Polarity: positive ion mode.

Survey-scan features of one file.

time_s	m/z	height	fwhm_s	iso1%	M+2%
42	146.162	2.3e2	5	-	-
43	112.006	2.7e2	5	-	-
43	224.987	1.7e2	3	-	-
43	638.852	1.7e2	3	-	-
43	110.000	7.8e2	3	-	-
43	223.983	4.8e2	4	-	-
43	200.968	3.7e2	4	-	-
43	111.009	3.1e2	5	-	-
43	182.960	2.9e2	4	-	-
43	198.937	2.3e2	3	-	-
43	225.982	1.8e2	3	-	-
43	128.018	1.8e2	5	-	-
43	114.987	1.7e2	4	-	-
43	151.033	1.6e2	5	-	-
43	125.986	1.4e2	4	-	-
45	131.126	3.4e2	6	-	-
46	320.854	8.2e2	2	-	-
46	546.706	1.8e2	4	-	-
46	209.006	1.6e2	3	-	-
47	542.707	1.1e3	4	-	-
47	458.750	8.7e2	3	-	-
47	544.706	6.6e2	3	-	-
47	720.580	2.4e2	4	-	-
47	374.797	1.9e2	3	-	-
47	290.837	2.9e3	3	-	-
47	206.876	1.7e3	3	-	-
47	292.839	1.0e3	3	-	-
47	716.578	9.1e2	3	-	-
47	632.622	8.8e2	3	-	-
47	548.668	6.2e2	2	-	-
47	718.577	6.1e2	2	-	-
47	634.617	5.9e2	3	-	-
47	208.881	5.8e2	3	-	-
47	464.710	5.8e2	3	-	-
47	884.488	4.1e2	2	-	-
47	460.750	4.1e2	3	-	-
47	890.456	3.4e2	2	-	-
47	550.667	3.2e2	3	-	-
47	892.449	3.0e2	2	-	-
47	298.797	1.8e2	2	-	-
